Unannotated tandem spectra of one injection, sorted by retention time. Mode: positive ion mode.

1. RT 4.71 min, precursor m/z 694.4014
74.0979 <11> | 509.1910 <1> | 510.1846 <1> | 579.5344 <15> | 621.3138 <4> | 622.3229 <1> | 694.3994 <100>

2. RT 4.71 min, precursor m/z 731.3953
111.0530 <1> | 111.0919 <51> | 184.0716 <8> | 414.2908 <1> | 414.3050 <3> | 453.1102 <1> | 621.3104 <3> | 673.5159 <2> | 673.5360 <1> | 696.5681 <2> | 713.4968 <3> | 714.5649 <1> | 731.3948 <100>

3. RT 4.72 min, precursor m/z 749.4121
87.0554 <10> | 129.0525 <2> | 129.1014 <53> | 129.1367 <3> | 184.0718 <12> | 509.1749 <2> | 621.2906 <3> | 621.3186 <6> | 643.2927 <82> | 677.2701 <4> | 708.2186 <2> | 708.2448 <6> | 719.2936 <3> | 749.4022 <100>

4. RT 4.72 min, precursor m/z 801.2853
180.1495 <1> | 181.1674 <1> | 184.0739 <3> | 621.3041 <1> | 643.2926 <67> | 659.2669 <1> | 681.2797 <1> | 782.5717 <3> | 783.5696 <10> | 783.6126 <2> | 801.2781 <100>

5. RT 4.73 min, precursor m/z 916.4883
335.1755 <1> | 509.1860 <4> | 565.2476 <8> | 621.3105 <100> | 638.3361 <61> | 916.4886 <11>

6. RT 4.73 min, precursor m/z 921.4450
301.1389 <17> | 643.2909 <100> | 921.4428 <72>

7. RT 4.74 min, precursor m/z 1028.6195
335.1758 <1> | 391.2833 <3> | 509.1823 <4> | 565.2439 <7> | 621.3094 <100> | 638.3350 <48> | 1028.6169 <21>

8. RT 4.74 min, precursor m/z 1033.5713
413.2651 <36> | 643.2909 <70> | 1033.5658 <100>

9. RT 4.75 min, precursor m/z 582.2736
129.0574 <3> | 215.1387 <2> | 223.0551 <7> | 271.2040 <2> | 279.1087 <6> | 335.1801 <3> | 413.3275 <11> | 431.3377 <13> | 453.1241 <7> | 509.1872 <17> | 565.2502 <100> | 565.4036 <10> | 565.4362 <3> | 582.2698 <21>

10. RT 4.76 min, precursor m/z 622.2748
223.0523 <20> | 224.0557 <11> | 271.2062 <12> | 272.2101 <15> | 279.1159 <19> | 280.1191 <16> | 335.1784 <17> | 336.1815 <23> | 453.1245 <22> | 454.1280 <33> | 509.1875 <51> | 510.1900 <100> | 565.2501 <21> | 566.2527 <88>

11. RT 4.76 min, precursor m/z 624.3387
223.0507 <10> | 224.0542 <8> | 280.1198 <9> | 281.1198 <9> | 336.1800 <10> | 337.1801 <11> | 454.1277 <8> | 455.1286 <17> | 456.1302 <19> | 510.1910 <16> | 511.1891 <69> | 512.1937 <100> | 567.2542 <32> | 568.2562 <93>

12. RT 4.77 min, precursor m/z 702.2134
223.0635 <15> | 266.9997 <11> | 281.0505 <18> | 297.0803 <12> | 341.0188 <28> | 355.0723 <60> | 371.1028 <61> | 429.0905 <44> | 445.1225 <45> | 519.1401 <4> | 643.2993 <4> | 644.2990 <10> | 667.1796 <14> | 702.2177 <100>

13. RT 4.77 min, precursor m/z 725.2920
102.1266 <2> | 621.3223 <1> | 622.2996 <2> | 623.3163 <4> | 624.3138 <4> | 643.2928 <100> | 683.2286 <1> | 684.2380 <10> | 725.2897 <59>

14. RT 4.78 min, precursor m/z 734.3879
111.0918 <1> | 114.0908 <4> | 335.1688 <1> | 433.1743 <1> | 509.1820 <4> | 565.2209 <2> | 565.2572 <2> | 621.3137 <100> | 674.2061 <2> | 675.4365 <1> | 734.3967 <76>

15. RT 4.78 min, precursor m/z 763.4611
142.1350 <3> | 143.1191 <24> | 143.1537 <100> | 184.0705 <4> | 509.1935 <4> | 621.2991 <3> | 621.3229 <4> | 622.3027 <3> | 643.3041 <17> | 703.2950 <45> | 703.3959 <2> | 721.3033 <8> | 722.2529 <6> | 763.4507 <59>

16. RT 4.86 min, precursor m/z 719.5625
184.0728 <27> | 301.1393 <4> | 441.2971 <14> | 465.3459 <1> | 617.1785 <1> | 701.5576 <4> | 719.5699 <100>

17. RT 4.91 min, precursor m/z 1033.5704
413.2669 <56> | 643.2955 <47> | 1033.5745 <100>

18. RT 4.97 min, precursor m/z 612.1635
223.0642 <23> | 266.9977 <16> | 281.0512 <82> | 297.0813 <44> | 299.0634 <21> | 355.0710 <89> | 371.0966 <19> | 371.1122 <10> | 373.0799 <13> | 432.3988 <16> | 433.3978 <21> | 487.0648 <17> | 595.1389 <36> | 612.1687 <100>

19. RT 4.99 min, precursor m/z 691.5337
184.0717 <5> | 301.1385 <35> | 413.2658 <100> | 691.5364 <19>

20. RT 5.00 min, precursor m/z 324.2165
86.0967 <4> | 121.0237 <3> | 145.1233 <3> | 149.0225 <61> | 205.0804 <9> | 205.0910 <6> | 205.1034 <3> | 279.1539 <57> | 289.1920 <4> | 306.2159 <2> | 324.2145 <100>

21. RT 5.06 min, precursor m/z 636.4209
88.1136 <11> | 184.0688 <2> | 225.0253 <3> | 257.1907 <4> | 281.0959 <4> | 281.1275 <3> | 341.1001 <4> | 507.1718 <4> | 563.2257 <10> | 563.2516 <8> | 619.2957 <64> | 619.3989 <2> | 619.4565 <3> | 636.4194 <100>

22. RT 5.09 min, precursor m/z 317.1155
59.0621 <2> | 67.0589 <2> | 69.0734 <1> | 88.1172 <3> | 128.9553 <2> | 256.9632 <11> | 257.2477 <1> | 257.2697 <3> | 282.2511 <6> | 300.1328 <4> | 300.1584 <1> | 300.2489 <3> | 317.1126 <100>

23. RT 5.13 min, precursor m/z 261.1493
59.0618 <3> | 88.1131 <16> | 98.9749 <100> | 99.9775 <39> | 140.9996 <25> | 158.9976 <32> | 159.0361 <27> | 160.0338 <33> | 160.0433 <5> | 201.0726 <6>

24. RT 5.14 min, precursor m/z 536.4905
89.0522 <34> | 133.0816 <35> | 147.0631 <28> | 239.1449 <24> | 281.0493 <84> | 323.2357 <37> | 337.2585 <75> | 341.0208 <38> | 359.1950 <58> | 399.0417 <41> | 476.2459 <22> | 476.3198 <100> | 518.4939 <23> | 518.5325 <93>

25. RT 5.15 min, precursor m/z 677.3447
124.9993 <2> | 184.0725 <100> | 185.0756 <32> | 186.0770 <13> | 617.1797 <11> | 659.5419 <2> | 675.3967 <3> | 677.3360 <2>

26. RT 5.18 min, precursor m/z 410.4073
59.0613 <53> | 95.0887 <8> | 132.1407 <9> | 149.0224 <36> | 150.0244 <44> | 151.0246 <9> | 167.0387 <10> | 352.3518 <16> | 359.7474 <24> | 375.3759 <7> | 393.2911 <70> | 393.3496 <15> | 393.3860 <7> | 410.4047 <100>

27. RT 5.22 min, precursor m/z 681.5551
59.0613 <1> | 279.1016 <1> | 468.4726 <1> | 468.5039 <1> | 492.4760 <1> | 492.4995 <1> | 498.4851 <12> | 509.1837 <1> | 565.2518 <1> | 621.3102 <10> | 622.4793 <25> | 664.4556 <1> | 679.4100 <1> | 681.5516 <100>

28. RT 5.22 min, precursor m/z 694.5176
253.2505 <1> | 346.0129 <1> | 407.2475 <1> | 407.2661 <1> | 415.2721 <1> | 448.7814 <2> | 474.4619 <5> | 492.4741 <6> | 577.6979 <1> | 579.5292 <70> | 628.4028 <1> | 664.9810 <8> | 677.5153 <1> | 694.5172 <100>

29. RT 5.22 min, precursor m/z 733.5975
184.0726 <26> | 657.5286 <1> | 675.5450 <100> | 733.5939 <26>

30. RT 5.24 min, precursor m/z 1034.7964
413.2664 <4> | 414.2498 <1> | 514.4651 <4> | 638.4533 <15> | 643.2700 <3> | 643.3011 <6> | 644.2931 <5> | 644.3141 <2> | 697.5274 <100> | 698.5176 <3> | 1034.7968 <79>

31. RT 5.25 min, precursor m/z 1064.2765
104.1071 <1> | 515.4672 <2> | 638.4240 <2> | 638.4532 <11> | 639.4567 <6> | 697.5206 <69> | 697.5460 <20> | 697.5790 <1> | 698.5179 <23> | 698.5413 <28> | 1004.3593 <3> | 1004.4130 <3> | 1064.2827 <100>

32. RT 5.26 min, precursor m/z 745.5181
184.0704 <5> | 219.1720 <11> | 220.1780 <5> | 562.4430 <1> | 633.3296 <2> | 685.4799 <3> | 687.5538 <3> | 689.4008 <9> | 711.2069 <1> | 713.4863 <100> | 745.5201 <50>

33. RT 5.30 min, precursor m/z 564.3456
203.1428 <1> | 217.1591 <2> | 219.1731 <74> | 260.1657 <21> | 346.1746 <36> | 397.4033 <2> | 413.3246 <4> | 529.3219 <6> | 529.3965 <5> | 547.3124 <3> | 547.3520 <4> | 547.4081 <2> | 547.4692 <2> | 564.3469 <100>

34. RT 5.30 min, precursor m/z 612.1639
207.0309 <18> | 223.0607 <34> | 265.0179 <3> | 266.9981 <6> | 281.0502 <100> | 297.0813 <62> | 299.0632 <14> | 355.0685 <86> | 371.1022 <5> | 373.0674 <2> | 373.0840 <6> | 400.9747 <1> | 595.1363 <29> | 612.1677 <89>

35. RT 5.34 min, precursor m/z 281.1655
93.0334 <1> | 121.0282 <3> | 122.0331 <4> | 123.0342 <2> | 149.0222 <59> | 150.0262 <85> | 151.0281 <100> | 205.0852 <4> | 206.0887 <7> | 207.0913 <16> | 281.1661 <22>

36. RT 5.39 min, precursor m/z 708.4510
88.1116 <13> | 430.2480 <1> | 501.4647 <1> | 524.4988 <1> | 525.5026 <5> | 567.4318 <1> | 621.3531 <8> | 648.4924 <2> | 649.5022 <7> | 708.4515 <100>

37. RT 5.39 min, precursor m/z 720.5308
184.0719 <4> | 185.0786 <1> | 280.2667 <1> | 391.2948 <1> | 461.7808 <2> | 500.4836 <4> | 518.4941 <4> | 579.5255 <1> | 616.1738 <2> | 621.3537 <9> | 680.4553 <2> | 691.0019 <5> | 718.2103 <1> | 720.5345 <100>

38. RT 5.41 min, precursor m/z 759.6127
184.0729 <22> | 683.5397 <1> | 701.5609 <100>

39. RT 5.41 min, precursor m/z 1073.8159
540.4792 <5> | 643.3423 <2> | 664.4630 <10> | 723.5452 <100> | 724.5554 <4> | 1073.8229 <66>

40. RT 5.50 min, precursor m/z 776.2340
223.0628 <8> | 266.9985 <7> | 281.0512 <20> | 297.0821 <9> | 341.0183 <17> | 355.0702 <45> | 371.1016 <53> | 389.1131 <4> | 429.0890 <28> | 445.1207 <32> | 503.1077 <21> | 519.1389 <8> | 741.1961 <23> | 776.2337 <100>

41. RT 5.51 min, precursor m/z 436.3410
71.0887 <2> | 113.1294 <1> | 149.0217 <30> | 167.0324 <9> | 217.0495 <3> | 261.1455 <1> | 279.1575 <13> | 293.1813 <2> | 377.1220 <3> | 377.1453 <2> | 391.2859 <52> | 419.3202 <7> | 419.3617 <2> | 436.3455 <100>

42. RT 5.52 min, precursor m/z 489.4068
59.0630 <15> | 142.0790 <4> | 204.9812 <2> | 317.1093 <12> | 431.3807 <18> | 471.4198 <3> | 489.4090 <100>

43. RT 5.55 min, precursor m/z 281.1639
57.0723 <1> | 65.0394 <1> | 94.0383 <2> | 121.0278 <5> | 122.0339 <4> | 123.0346 <3> | 149.0220 <57> | 150.0261 <89> | 151.0280 <100> | 151.1694 <1> | 205.0833 <5> | 206.0899 <9> | 207.0922 <17> | 281.1649 <26>

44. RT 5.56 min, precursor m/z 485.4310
59.0618 <31> | 97.1036 <2> | 188.9899 <2> | 207.1037 <2> | 256.2685 <4> | 468.2843 <2> | 485.4331 <100>

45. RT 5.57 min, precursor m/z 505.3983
59.0628 <22> | 115.1245 <1> | 149.0236 <2> | 219.1729 <4> | 405.3645 <2> | 447.3709 <2> | 505.4003 <100>

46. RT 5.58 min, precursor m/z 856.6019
184.0741 <12> | 542.3108 <2> | 579.5463 <4> | 653.4709 <2> | 711.4680 <2> | 711.5240 <3> | 769.4814 <2> | 795.4907 <3> | 796.4871 <2> | 796.5430 <7> | 798.4072 <2> | 798.5597 <57> | 810.5299 <2> | 856.5922 <100>

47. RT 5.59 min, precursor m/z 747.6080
184.0721 <26> | 301.1378 <1> | 469.3263 <2> | 689.5581 <100> | 747.6026 <50>

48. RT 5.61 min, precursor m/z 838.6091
184.0720 <10> | 780.5550 <100> | 838.6037 <34>

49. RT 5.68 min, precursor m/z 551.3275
327.0792 <8> | 379.4069 <1> | 383.1414 <21> | 439.2040 <55> | 495.2650 <42> | 551.3233 <100>

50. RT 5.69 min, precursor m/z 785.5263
184.0716 <12> | 185.0760 <2> | 203.1423 <3> | 204.1430 <2> | 219.1736 <100> | 220.1767 <44> | 567.3516 <2> | 725.5367 <2> | 726.4763 <2> | 727.5799 <15> | 729.4562 <5> | 729.5018 <2> | 752.5105 <2> | 783.0746 <1>

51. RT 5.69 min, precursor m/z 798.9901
113.1312 <4> | 149.0237 <18> | 184.0761 <100> | 391.2859 <75> | 391.3124 <8> | 593.4587 <8> | 615.4880 <19> | 740.5389 <11> | 798.9805 <6>

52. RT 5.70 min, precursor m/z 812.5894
184.0723 <11> | 752.5212 <4> | 754.5379 <100> | 812.5859 <52>

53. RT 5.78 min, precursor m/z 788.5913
184.0722 <13> | 730.5399 <100> | 788.5914 <48>

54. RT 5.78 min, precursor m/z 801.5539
184.0727 <3> | 203.1431 <1> | 219.1743 <60> | 699.2689 <1> | 728.4630 <2> | 784.5270 <12> | 801.5587 <100>

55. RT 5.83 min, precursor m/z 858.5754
59.0642 <1> | 184.0733 <5> | 544.3362 <5> | 756.5464 <2> | 757.5642 <11> | 758.5674 <1> | 766.5746 <3> | 776.5416 <1> | 778.5376 <1> | 798.5336 <1> | 800.5761 <15> | 814.5242 <1> | 836.5129 <1> | 858.5711 <100>

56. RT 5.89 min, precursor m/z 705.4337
86.0975 <1> | 124.9993 <4> | 184.0730 <100> | 185.0760 <43> | 186.0773 <19> | 687.5676 <7> | 703.3292 <3>

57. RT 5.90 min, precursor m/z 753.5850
184.0734 <28> | 542.4934 <3> | 543.4767 <2> | 619.4576 <4> | 619.5031 <2> | 620.4678 <3> | 666.4861 <6> | 667.4845 <5> | 703.5745 <17> | 704.5743 <12> | 725.5536 <21> | 726.5574 <20> | 743.4820 <2> | 753.5849 <100>

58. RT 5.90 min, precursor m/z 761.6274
184.0732 <23> | 685.5648 <1> | 703.5750 <100> | 761.6217 <19>

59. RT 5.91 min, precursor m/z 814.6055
184.0732 <11> | 756.5552 <100> | 814.6038 <35>

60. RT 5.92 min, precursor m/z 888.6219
184.0739 <5> | 269.2247 <2> | 341.3078 <7> | 342.3065 <5> | 626.5339 <1> | 626.5669 <2> | 627.5403 <14> | 628.5367 <100> | 830.5737 <66>

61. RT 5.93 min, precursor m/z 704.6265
86.0975 <3> | 104.1073 <1> | 124.9996 <8> | 166.0622 <2> | 184.0728 <100> | 184.8554 <2> | 184.9615 <6> | 185.0751 <43> | 503.4995 <2> | 627.4930 <2> | 686.5662 <21> | 702.3331 <10>

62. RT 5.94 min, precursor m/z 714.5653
184.0716 <30> | 502.4929 <1> | 520.4988 <1> | 542.4886 <15> | 573.4829 <58> | 666.4808 <30> | 703.5722 <100> | 704.5724 <5>

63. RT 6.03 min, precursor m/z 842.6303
184.0724 <8> | 185.0756 <2> | 782.0574 <1> | 783.5638 <14> | 784.5759 <100> | 842.6252 <30>

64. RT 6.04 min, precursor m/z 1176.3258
621.4879 <4> | 745.4689 <5> | 766.5372 <30> | 767.5273 <3> | 768.5419 <2> | 778.5437 <5> | 791.5478 <3> | 802.5277 <3> | 803.5350 <3> | 804.5480 <74> | 805.5514 <10> | 828.5533 <3> | 829.5484 <3> | 1176.3168 <100>

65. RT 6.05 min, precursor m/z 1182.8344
621.4827 <3> | 622.4946 <2> | 719.4624 <3> | 720.4586 <2> | 745.4828 <6> | 746.4783 <3> | 778.5316 <33> | 779.5394 <16> | 780.5453 <2> | 802.5319 <1> | 804.5481 <61> | 805.5508 <35> | 806.5583 <3> | 1182.8260 <100>

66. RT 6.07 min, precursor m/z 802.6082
146.9808 <2> | 184.0729 <16> | 219.1755 <6> | 220.1770 <3> | 597.4882 <3> | 619.4675 <37> | 743.4599 <42> | 744.5555 <100> | 799.9844 <2>

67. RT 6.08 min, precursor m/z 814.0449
184.0719 <14> | 502.3403 <4> | 503.3315 <1> | 599.4931 <3> | 621.4793 <4> | 628.5449 <3> | 630.5406 <2> | 745.4506 <1> | 745.4803 <3> | 756.5508 <100> | 795.5970 <1> | 798.5634 <3> | 804.5485 <4> | 814.0381 <20>

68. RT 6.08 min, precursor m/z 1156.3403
666.4974 <3> | 693.5016 <3> | 725.5545 <19> | 726.5602 <7> | 728.5238 <3> | 751.5675 <36> | 752.5716 <13> | 778.5333 <21> | 779.5322 <6> | 802.5412 <3> | 804.5468 <28> | 805.5364 <3> | 805.5655 <8> | 1156.3279 <100>

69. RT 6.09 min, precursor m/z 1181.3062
692.4901 <12> | 692.5205 <9> | 751.5711 <100> | 752.5559 <12> | 752.5879 <24> | 778.5385 <61> | 779.5198 <12> | 802.5211 <19> | 802.5469 <9> | 804.5563 <78> | 805.5579 <28> | 828.5516 <73> | 829.5413 <10> | 829.5757 <19>

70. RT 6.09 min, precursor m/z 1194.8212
621.4708 <2> | 719.4500 <3> | 745.4736 <5> | 751.5887 <3> | 778.5381 <14> | 779.5187 <6> | 802.5463 <3> | 803.5354 <3> | 804.5506 <38> | 805.5569 <13> | 806.5602 <3> | 828.5527 <15> | 829.5538 <3> | 1194.8279 <100>

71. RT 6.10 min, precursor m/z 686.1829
207.0294 <4> | 223.0643 <12> | 267.0031 <5> | 279.1594 <2> | 281.0492 <19> | 297.0807 <11> | 341.0052 <2> | 355.0675 <65> | 371.1039 <39> | 373.0777 <7> | 391.2846 <4> | 429.0868 <14> | 669.1500 <10> | 686.1846 <100>

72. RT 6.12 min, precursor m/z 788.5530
184.0728 <42> | 185.0753 <4> | 599.5062 <7> | 603.5395 <6> | 605.5065 <7> | 647.5033 <24> | 728.5215 <3> | 729.4926 <8> | 729.5897 <5> | 730.5916 <100> | 785.9636 <3>

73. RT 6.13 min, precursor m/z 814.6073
184.0721 <14> | 673.5223 <1> | 756.5537 <100>

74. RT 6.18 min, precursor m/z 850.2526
223.0636 <3> | 266.9989 <4> | 281.0515 <9> | 297.0818 <4> | 341.0183 <10> | 355.0703 <40> | 371.1014 <33> | 429.0884 <17> | 445.1199 <22> | 503.1080 <6> | 519.1392 <4> | 577.1275 <3> | 815.2139 <19> | 850.2521 <100>

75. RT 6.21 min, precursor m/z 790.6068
184.0727 <19> | 649.5215 <2> | 732.5551 <100> | 756.5558 <1>

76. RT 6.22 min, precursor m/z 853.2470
355.0707 <10> | 356.0708 <9> | 357.0703 <10> | 358.0681 <6> | 371.1016 <7> | 372.1002 <7> | 373.0939 <6> | 374.1013 <4> | 431.0923 <5> | 446.1208 <6> | 447.1187 <8> | 448.1206 <4> | 818.2043 <13> | 853.2519 <100>

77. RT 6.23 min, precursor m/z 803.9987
124.9935 <1> | 146.9825 <2> | 184.0723 <82> | 185.0765 <8> | 413.2780 <1> | 599.4995 <2> | 599.5254 <2> | 621.4869 <28> | 745.4719 <15> | 745.5020 <7> | 745.5479 <4> | 782.5701 <92> | 783.5745 <100> | 784.5755 <36>

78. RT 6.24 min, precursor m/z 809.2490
124.9998 <3> | 184.0733 <100> | 185.0763 <21> | 186.0780 <8> | 807.0035 <3> | 807.5805 <2>

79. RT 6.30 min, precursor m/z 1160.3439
184.0724 <9> | 597.4871 <4> | 621.4750 <3> | 721.4804 <12> | 745.4672 <6> | 758.5627 <62> | 759.5557 <6> | 759.5885 <4> | 780.5503 <100> | 781.5538 <17> | 782.5729 <32> | 804.5482 <56> | 805.5474 <7> | 1160.3344 <53>

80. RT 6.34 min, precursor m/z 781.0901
146.9801 <14> | 184.0721 <38> | 575.4982 <29> | 576.5042 <10> | 597.4852 <85> | 598.4887 <43> | 721.4767 <100> | 722.4821 <62> | 758.5700 <21> | 759.5743 <4> | 760.5641 <8> | 761.5851 <4>

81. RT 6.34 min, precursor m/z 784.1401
86.0969 <2> | 124.9991 <4> | 184.0728 <100> | 185.0758 <21> | 186.0768 <4> | 781.0768 <2> | 782.0773 <2>

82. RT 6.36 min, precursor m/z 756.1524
124.9989 <3> | 184.0722 <100> | 185.0719 <4> | 754.5253 <3>

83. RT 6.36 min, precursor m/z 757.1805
86.1005 <2> | 124.9988 <5> | 166.0620 <1> | 184.0726 <100> | 185.0791 <9> | 186.0798 <2> | 496.3592 <5> | 733.5850 <2> | 755.5356 <3> | 755.5899 <2>

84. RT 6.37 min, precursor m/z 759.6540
86.0972 <5> | 124.9992 <11> | 166.0621 <2> | 184.0720 <100> | 184.8567 <8> | 184.9616 <5> | 185.0743 <41> | 496.3399 <5> | 497.3422 <6> | 503.3302 <3> | 576.5068 <4> | 757.1530 <26>

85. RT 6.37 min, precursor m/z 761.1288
86.0974 <2> | 124.9992 <5> | 184.0726 <100> | 185.0759 <34> | 186.0771 <16> | 758.1558 <2> | 759.1525 <1>

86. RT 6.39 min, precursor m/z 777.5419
184.0718 <2> | 443.2518 <1> | 478.3293 <9> | 502.3304 <12> | 503.3347 <1> | 575.4999 <5> | 605.5435 <2> | 637.4269 <1> | 649.4197 <4> | 664.2589 <1> | 737.4593 <1> | 758.5681 <1> | 775.0817 <1> | 777.5373 <100>

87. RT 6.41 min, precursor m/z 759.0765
86.0975 <4> | 124.9998 <9> | 166.0623 <2> | 184.0728 <100> | 185.0749 <6> | 478.3290 <1> | 496.3388 <3> | 502.3268 <1> | 575.5028 <1> | 756.1532 <5> | 757.1522 <1>

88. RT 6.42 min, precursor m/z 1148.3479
184.0727 <5> | 597.4865 <4> | 721.4821 <8> | 758.5718 <88> | 759.5648 <10> | 772.5680 <2> | 780.5521 <100> | 781.5499 <3> | 781.5748 <2> | 1148.3398 <40>

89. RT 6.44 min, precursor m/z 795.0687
184.0726 <19> | 185.0779 <3> | 579.5348 <100> | 605.5499 <12> | 721.4803 <3> | 758.5662 <17> | 759.5724 <13> | 778.5612 <24> | 780.5515 <16> | 781.5519 <18> | 782.5697 <5> | 784.5881 <6> | 785.5900 <4> | 795.0662 <6>

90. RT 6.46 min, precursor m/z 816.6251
184.0725 <14> | 758.5692 <100>

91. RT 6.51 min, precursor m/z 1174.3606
184.0740 <11> | 623.5057 <5> | 721.4645 <7> | 746.5691 <6> | 747.5048 <6> | 758.5692 <36> | 780.5562 <57> | 781.5273 <6> | 781.5652 <11> | 782.5646 <9> | 784.5900 <77> | 806.5668 <100> | 807.5735 <10> | 1174.3522 <80>

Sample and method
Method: positive mode QTOF
Run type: pooled QC
Data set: Metabolomics Workbench ST000677 - GNPS - Nonalcoholic steatohepatitis (NASH) changes with S.Q. Leptin administrations
Keywords: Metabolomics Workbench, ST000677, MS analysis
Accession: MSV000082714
